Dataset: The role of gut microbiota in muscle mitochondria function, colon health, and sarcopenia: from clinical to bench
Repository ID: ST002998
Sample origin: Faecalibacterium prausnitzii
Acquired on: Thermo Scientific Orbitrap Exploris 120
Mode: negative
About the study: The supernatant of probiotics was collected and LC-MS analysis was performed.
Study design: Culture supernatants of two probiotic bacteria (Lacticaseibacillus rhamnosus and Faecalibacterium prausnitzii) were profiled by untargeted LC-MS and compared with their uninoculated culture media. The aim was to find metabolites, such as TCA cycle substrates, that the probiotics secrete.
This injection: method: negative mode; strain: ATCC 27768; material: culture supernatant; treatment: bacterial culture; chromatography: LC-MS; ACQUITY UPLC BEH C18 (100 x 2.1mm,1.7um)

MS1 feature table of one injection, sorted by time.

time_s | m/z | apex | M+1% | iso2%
62 | 505.3 | 3.0e5 | - | -
62 | 163.0 | 2.0e5 | - | -
62 | 265.1 | 9.0e5 | - | -
62 | 154.0 | 7.0e5 | - | -
62 | 351.2 | 5.6e5 | - | -
62 | 371.1 | 5.6e5 | - | -
62 | 507.2 | 4.0e5 | 40 | -
62 | 296.1 | 4.0e5 | - | -
62 | 140.0 | 3.2e5 | - | -
62 | 226.1 | 3.2e5 | - | -
63 | 255.2 | 1.6e6 | - | -
63 | 367.2 | 7.6e5 | - | -
63 | 232.1 | 5.6e5 | - | -
63 | 177.0 | 5.3e5 | - | -
63 | 451.3 | 4.8e5 | - | -
63 | 359.1 | 4.4e5 | - | -
63 | 331.1 | 4.1e5 | - | -
63 | 307.1 | 3.7e5 | - | -
63 | 119.0 | 2.2e5 | - | -
63 | 85.0 | 1.0e6 | - | -
63 | 523.3 | 5.7e5 | - | -
63 | 442.1 | 3.1e5 | - | -
63 | 396.2 | 2.7e5 | - | -
63 | 319.1 | 2.4e5 | - | -
64 | 404.1 | 2.3e6 | - | -
64 | 71.0 | 2.2e6 | - | -
64 | 169.1 | 1.4e6 | - | -
64 | 83.0 | 5.8e5 | - | -
64 | 245.1 | 5.4e5 | - | -
64 | 350.2 | 5.3e5 | - | -
65 | 454.1 | 1.1e6 | 24 | -
65 | 311.1 | 6.1e5 | - | -
65 | 382.2 | 1.5e6 | - | -
65 | 207.1 | 1.2e6 | - | -
65 | 355.1 | 2.1e5 | - | -
66 | 130.1 | 1.6e6 | - | -
66 | 256.1 | 9.7e5 | - | -
66 | 294.1 | 6.7e5 | - | -
66 | 452.2 | 2.8e5 | - | -
66 | 309.2 | 2.4e5 | - | -
66 | 108.0 | 1.9e5 | - | -
67 | 363.0 | 2.8e6 | 4 | 12
67 | 220.1 | 2.4e6 | - | -
67 | 255.2 | 2.2e6 | 11 | -
67 | 260.1 | 1.7e6 | - | -
67 | 143.0 | 1.5e6 | - | -
67 | 202.1 | 1.5e6 | - | -
67 | 295.1 | 1.4e6 | 28 | -
67 | 280.0 | 1.3e6 | - | -
67 | 230.1 | 1.0e6 | - | -
67 | 393.1 | 8.1e5 | - | -
67 | 83.0 | 6.5e5 | - | -
67 | 281.1 | 5.3e5 | - | -
67 | 348.0 | 4.1e5 | - | -
67 | 106.0 | 3.6e5 | - | -
67 | 378.9 | 2.7e5 | - | -
67 | 152.0 | 2.6e5 | - | -
67 | 239.1 | 2.3e5 | - | -
67 | 339.1 | 1.9e5 | - | -
67 | 381.1 | 2.8e6 | - | -
67 | 149.0 | 2.7e6 | - | -
67 | 145.1 | 2.1e6 | - | -
67 | 271.1 | 2.0e6 | - | -
67 | 301.1 | 1.8e6 | 14 | -
67 | 112.1 | 1.8e6 | - | -
67 | 178.1 | 9.0e5 | - | -
67 | 115.0 | 8.3e5 | - | -
67 | 383.0 | 8.3e5 | - | -
67 | 247.0 | 5.2e5 | - | -
67 | 298.1 | 4.6e5 | - | -
67 | 151.1 | 4.2e5 | - | -
67 | 96.0 | 3.7e5 | - | -
67 | 372.1 | 3.1e5 | - | -
67 | 466.3 | 2.7e5 | - | -
68 | 138.0 | 2.4e5 | - | -
68 | 556.0 | 1.8e5 | - | -
68 | 413.1 | 1.7e5 | - | -
68 | 322.1 | 1.6e5 | - | -
68 | 461.2 | 1.6e5 | - | -
68 | 328.1 | 1.2e5 | - | -
69 | 484.1 | 1.5e6 | 24 | -
69 | 194.0 | 1.2e6 | - | -
69 | 167.0 | 1.1e6 | - | -
69 | 383.2 | 3.6e5 | - | -
69 | 188.0 | 3.3e5 | - | -
69 | 137.0 | 2.9e5 | - | -
69 | 139.0 | 2.5e5 | - | -
69 | 466.1 | 2.2e5 | - | -
69 | 212.1 | 7.9e5 | - | -
69 | 364.0 | 5.3e5 | - | -
69 | 514.3 | 2.7e5 | - | -
69 | 329.2 | 2.3e5 | - | -
69 | 332.1 | 2.0e5 | - | -
69 | 370.2 | 2.0e5 | - | -
69 | 208.1 | 1.9e5 | - | -
69 | 414.2 | 1.4e5 | - | -
70 | 313.1 | 2.3e6 | - | -
70 | 375.1 | 8.8e5 | 27 | -
70 | 189.0 | 7.0e5 | - | -
70 | 193.0 | 3.8e5 | - | -
70 | 410.1 | 3.0e5 | - | -
70 | 456.2 | 2.0e5 | - | -
70 | 395.1 | 1.7e5 | - | -
71 | 556.2 | 5.0e5 | - | -
71 | 242.1 | 4.7e5 | - | -
71 | 344.1 | 2.6e5 | - | -
71 | 298.1 | 1.6e5 | - | -
71 | 353.0 | 1.7e6 | 13 | -
71 | 213.1 | 1.0e6 | - | -
71 | 174.0 | 5.3e5 | - | -
71 | 384.1 | 3.5e5 | 21 | -
71 | 448.2 | 2.5e5 | - | -
72 | 252.0 | 9.4e5 | - | -
72 | 248.1 | 8.2e5 | - | -
72 | 179.1 | 4.5e5 | - | -
72 | 270.1 | 4.3e5 | - | -
72 | 75.0 | 3.7e5 | - | -
72 | 247.0 | 2.8e5 | - | -
72 | 378.1 | 2.5e5 | - | -
72 | 473.2 | 2.3e5 | - | -
72 | 288.0 | 2.0e5 | - | -
72 | 156.1 | 1.7e5 | - | -
72 | 492.1 | 1.6e5 | - | -
72 | 146.0 | 1.2e5 | - | -
73 | 224.1 | 2.1e6 | 12 | -
73 | 321.1 | 9.0e5 | - | -
73 | 556.2 | 5.1e5 | - | -
73 | 86.0 | 4.4e5 | - | -
73 | 445.2 | 3.1e5 | 35 | -
73 | 340.1 | 2.6e5 | - | -
73 | 246.1 | 2.1e5 | - | -
73 | 330.1 | 1.5e5 | - | -
73 | 370.2 | 1.4e5 | - | -
73 | 195.1 | 1.1e6 | - | -
73 | 406.1 | 7.6e5 | 21 | 15
73 | 173.1 | 4.7e5 | - | -
73 | 310.1 | 4.1e5 | - | -
73 | 376.2 | 2.9e5 | - | -
73 | 155.0 | 2.5e5 | - | -
73 | 374.2 | 2.2e5 | - | -
73 | 334.1 | 1.8e5 | - | -
74 | 159.0 | 2.1e6 | - | -
74 | 258.0 | 1.0e6 | - | -
74 | 253.1 | 6.3e5 | - | -
74 | 124.0 | 6.0e5 | - | -
74 | 438.1 | 5.2e5 | - | -
74 | 105.0 | 2.9e5 | - | -
74 | 359.1 | 1.9e5 | - | -
74 | 400.2 | 1.2e5 | - | -
75 | 267.1 | 2.9e6 | 12 | -
75 | 421.2 | 8.2e5 | - | -
75 | 228.0 | 6.1e5 | - | -
75 | 116.1 | 4.8e5 | - | -
75 | 141.0 | 4.8e5 | - | -
75 | 241.2 | 4.7e5 | - | -
75 | 329.2 | 4.5e5 | - | -
75 | 349.1 | 3.8e5 | - | -
75 | 209.1 | 3.6e5 | - | -
75 | 163.1 | 3.1e5 | - | -
75 | 447.1 | 7.6e5 | - | -
75 | 356.3 | 3.5e5 | - | -
75 | 423.2 | 2.7e5 | - | -
75 | 351.1 | 2.6e5 | - | -
76 | 227.1 | 1.2e6 | - | -
76 | 357.0 | 2.2e5 | - | -
76 | 409.1 | 2.1e5 | - | -
76 | 550.2 | 1.5e5 | - | -
76 | 345.1 | 1.3e5 | - | -
76 | 370.2 | 1.2e5 | - | -
76 | 315.2 | 1.1e5 | - | -
77 | 187.0 | 1.7e6 | - | -
77 | 430.0 | 1.5e5 | - | -
77 | 414.1 | 1.4e5 | - | -
77 | 271.1 | 2.9e6 | 11 | -
77 | 308.1 | 3.0e5 | - | -
77 | 429.2 | 1.8e5 | - | -
77 | 352.1 | 1.6e5 | - | -
77 | 368.2 | 1.2e5 | - | -
78 | 305.1 | 2.1e6 | 14 | -
78 | 285.1 | 1.4e6 | - | -
78 | 227.1 | 1.1e6 | - | -
78 | 265.1 | 8.9e5 | - | -
78 | 339.1 | 5.5e5 | - | -
78 | 342.2 | 4.8e5 | - | -
78 | 392.2 | 3.1e5 | 19 | -
78 | 485.3 | 3.0e5 | 35 | -
78 | 323.1 | 2.7e5 | - | -
78 | 261.1 | 2.7e5 | - | -
78 | 418.2 | 1.7e5 | - | -
78 | 465.2 | 1.5e5 | - | -
78 | 424.2 | 1.4e5 | - | -
79 | 269.1 | 7.1e5 | - | -
79 | 287.1 | 6.8e5 | - | -
79 | 111.0 | 6.6e5 | - | -
79 | 331.1 | 6.0e5 | - | -
79 | 405.1 | 4.0e5 | - | -
79 | 182.0 | 2.4e5 | - | -
79 | 412.2 | 1.4e5 | - | -
81 | 291.1 | 7.5e5 | - | -
81 | 318.1 | 2.8e5 | - | -
81 | 297.2 | 1.6e5 | - | -
81 | 838.0 | 1.2e5 | - | -
82 | 286.1 | 1.5e5 | - | -
83 | 220.0 | 1.7e6 | - | -
83 | 222.0 | 6.2e5 | - | -
83 | 422.2 | 4.3e5 | - | -
83 | 411.1 | 4.1e5 | - | -
83 | 329.1 | 2.9e6 | 8 | -
83 | 199.0 | 1.1e6 | - | -
83 | 365.2 | 8.4e5 | 18 | -
83 | 299.1 | 6.4e5 | - | -
83 | 333.1 | 6.4e5 | - | -
83 | 278.1 | 3.5e5 | - | -
83 | 297.2 | 3.3e5 | 32 | -
83 | 413.1 | 2.3e5 | - | -
84 | 94.9 | 2.4e6 | - | -
84 | 329.2 | 1.3e6 | 17 | -
84 | 164.1 | 7.7e5 | - | -
84 | 226.0 | 4.7e5 | - | -
84 | 152.9 | 4.3e5 | - | -
84 | 330.1 | 4.1e5 | - | -
84 | 150.9 | 3.4e5 | - | -
84 | 356.3 | 2.5e5 | - | -
84 | 309.2 | 2.1e5 | - | -
84 | 260.1 | 1.7e5 | - | -
85 | 112.1 | 8.2e5 | - | -
85 | 252.9 | 4.1e5 | - | -
85 | 342.2 | 3.4e5 | 29 | -
85 | 244.1 | 2.9e5 | - | -
85 | 317.1 | 2.5e5 | - | -
85 | 385.1 | 2.4e5 | - | -
85 | 312.2 | 2.2e5 | - | -
85 | 293.2 | 2.1e5 | - | -
85 | 482.9 | 1.7e5 | - | -
85 | 480.9 | 1.5e5 | - | -
85 | 338.2 | 1.4e5 | - | -
85 | 131.0 | 5.6e5 | - | -
85 | 80.0 | 1.7e5 | - | -
85 | 378.2 | 1.5e5 | - | -
86 | 437.2 | 1.6e6 | 23 | -
86 | 360.1 | 1.3e6 | 20 | -
86 | 250.9 | 6.0e5 | 19 | -
86 | 439.2 | 5.1e5 | - | -
86 | 193.0 | 5.1e5 | - | -
86 | 289.1 | 4.1e5 | - | -
86 | 96.9 | 4.0e5 | - | -
86 | 183.0 | 2.0e5 | - | -
86 | 266.9 | 1.8e5 | - | -
86 | 154.9 | 1.5e5 | - | -
86 | 374.2 | 1.3e5 | - | -
86 | 484.9 | 1.3e5 | - | -
86 | 354.1 | 1.2e5 | - | -
87 | 148.0 | 1.7e6 | - | -
87 | 150.0 | 6.3e5 | - | -
87 | 176.1 | 2.7e5 | - | -
87 | 491.3 | 1.1e5 | - | -
87 | 345.1 | 1.1e5 | - | -
87 | 243.1 | 2.1e6 | 12 | 16
87 | 235.0 | 1.4e6 | - | -
87 | 205.1 | 3.7e5 | - | -
87 | 322.1 | 3.4e5 | - | -
88 | 328.1 | 1.7e6 | - | -
88 | 214.1 | 6.2e5 | - | -
88 | 198.1 | 5.4e5 | - | -
88 | 295.1 | 5.0e5 | - | -
88 | 290.1 | 3.7e5 | - | -
88 | 179.1 | 2.6e5 | - | -
88 | 253.1 | 2.3e5 | - | -
88 | 836.5 | 1.8e5 | - | -
88 | 465.2 | 1.6e5 | - | -
88 | 353.1 | 1.6e5 | - | -
88 | 374.2 | 1.4e5 | - | -
89 | 168.1 | 2.8e6 | 9 | -
89 | 234.1 | 2.6e6 | - | -
89 | 221.0 | 3.9e5 | - | -
89 | 275.1 | 3.9e5 | - | -
89 | 307.1 | 3.8e5 | - | -
89 | 270.1 | 3.4e5 | - | -
89 | 157.0 | 2.7e5 | - | -
89 | 267.1 | 2.6e5 | - | -
89 | 429.1 | 6.0e5 | 22 | -
89 | 351.1 | 3.2e5 | - | -
89 | 231.0 | 2.3e5 | - | -
89 | 225.0 | 2.1e5 | - | -
89 | 445.1 | 2.1e5 | - | -
89 | 431.1 | 2.0e5 | - | -
89 | 256.1 | 1.6e5 | - | -
89 | 892.5 | 1.4e5 | - | -
89 | 930.2 | 1.2e5 | 79 | -
89 | 947.5 | 1.1e5 | - | -
90 | 242.0 | 1.9e6 | - | -
90 | 229.1 | 5.6e5 | - | -
90 | 367.1 | 3.7e5 | - | -
90 | 836.6 | 3.4e5 | - | -
90 | 140.0 | 2.6e5 | - | -
90 | 943.0 | 2.6e5 | 72 | -
90 | 497.7 | 1.8e5 | - | -
90 | 369.1 | 1.7e5 | - | -
90 | 947.9 | 1.5e5 | - | -
90 | 932.2 | 1.5e5 | - | -
90 | 1105.0 | 1.4e5 | 78 | -
90 | 1011.2 | 1.2e5 | - | -
91 | 942.0 | 1.9e5 | - | -
91 | 890.0 | 1.5e5 | - | -
91 | 1078.5 | 1.3e5 | - | -
91 | 499.0 | 1.6e5 | - | -
91 | 918.0 | 1.4e5 | - | -
92 | 335.1 | 9.8e5 | 16 | -
92 | 1050.7 | 1.8e5 | - | -
92 | 891.0 | 1.6e5 | - | -
93 | 337.1 | 3.6e5 | - | -
93 | 269.1 | 2.3e5 | - | -
93 | 1014.0 | 2.0e5 | - | -
93 | 890.5 | 1.3e5 | - | -
93 | 152.1 | 3.7e5 | - | -
93 | 124.1 | 1.3e5 | - | -
93 | 904.8 | 1.2e5 | - | -
93 | 929.8 | 1.2e5 | - | -
93 | 1010.7 | 1.2e5 | - | -
93 | 904.2 | 1.2e5 | - | -
93 | 1170.8 | 1.1e5 | - | -
94 | 1078.0 | 1.4e5 | - | -
94 | 931.2 | 1.3e5 | - | -
94 | 1105.5 | 1.2e5 | 87 | -
95 | 273.1 | 4.8e5 | - | -
95 | 129.0 | 1.9e5 | - | -
95 | 785.7 | 1.8e5 | - | -
95 | 925.7 | 1.4e5 | - | -
95 | 424.1 | 1.4e5 | - | -
95 | 918.5 | 1.4e5 | - | -
95 | 263.1 | 6.7e5 | - | -
95 | 265.1 | 2.0e5 | - | -
95 | 1053.0 | 1.8e5 | - | -
95 | 926.3 | 1.7e5 | - | -
95 | 1145.2 | 1.1e5 | - | -
96 | 783.7 | 2.0e5 | - | -
96 | 1171.8 | 1.2e5 | 88 | -
97 | 944.5 | 5.1e5 | 30 | -
97 | 1017.3 | 2.2e5 | - | -
97 | 892.5 | 1.5e5 | - | -
97 | 732.0 | 1.5e5 | - | -
97 | 1103.5 | 1.2e5 | - | -
97 | 905.2 | 1.2e5 | 71 | -
97 | 147.1 | 2.8e6 | - | -
97 | 223.0 | 1.1e6 | 8 | -
97 | 235.0 | 7.4e5 | - | -
97 | 945.0 | 4.1e5 | - | -
97 | 225.0 | 4.0e5 | - | -
97 | 696.0 | 3.4e5 | - | -
97 | 1014.7 | 2.8e5 | - | -
97 | 785.0 | 2.7e5 | - | -
97 | 892.0 | 2.2e5 | - | -
97 | 1052.7 | 1.9e5 | 39 | -
97 | 1105.0 | 1.6e5 | 106 | -
97 | 1105.5 | 1.4e5 | - | -
97 | 920.0 | 1.4e5 | - | -
97 | 889.5 | 1.3e5 | - | -
97 | 905.7 | 1.2e5 | - | -
97 | 1012.7 | 1.2e5 | - | -
98 | 269.1 | 2.0e6 | - | -
98 | 946.5 | 3.1e5 | - | -
98 | 1015.3 | 2.8e5 | - | -
98 | 90.0 | 2.2e5 | - | -
98 | 154.1 | 1.6e5 | - | -
98 | 800.7 | 1.6e5 | - | -
98 | 692.7 | 1.6e5 | - | -
98 | 932.2 | 1.5e5 | - | -
98 | 890.4 | 1.3e5 | - | -
98 | 1080.4 | 1.2e5 | - | -
98 | 918.0 | 1.2e5 | - | -
99 | 946.0 | 4.7e5 | 62 | 28
99 | 978.7 | 4.4e5 | - | -
99 | 1016.0 | 3.4e5 | - | -
99 | 694.0 | 3.3e5 | - | -
99 | 891.1 | 1.8e5 | - | -
99 | 1012.2 | 1.6e5 | 87 | -
99 | 784.0 | 1.4e5 | - | -
99 | 984.0 | 1.4e5 | - | -
99 | 787.0 | 1.4e5 | - | -
99 | 928.9 | 1.4e5 | 80 | -
99 | 943.5 | 3.6e5 | 53 | -
99 | 694.7 | 3.2e5 | - | -
99 | 982.7 | 2.8e5 | - | -
99 | 129.1 | 2.7e5 | - | -
99 | 839.0 | 2.5e5 | - | -
99 | 209.0 | 2.4e5 | - | -
99 | 1014.0 | 2.2e5 | - | -
99 | 942.0 | 2.1e5 | - | -
99 | 943.8 | 2.0e5 | 94 | -
99 | 1105.0 | 2.0e5 | - | -
99 | 499.7 | 1.8e5 | - | -
99 | 1077.0 | 1.8e5 | - | -
99 | 498.3 | 1.7e5 | - | -
99 | 930.7 | 1.7e5 | - | -
99 | 1107.0 | 1.6e5 | - | -
99 | 1011.2 | 1.4e5 | - | -
99 | 929.0 | 1.3e5 | 85 | -
99 | 1184.5 | 1.2e5 | - | -
100 | 157.0 | 1.5e6 | - | -
100 | 836.0 | 4.5e5 | 60 | -
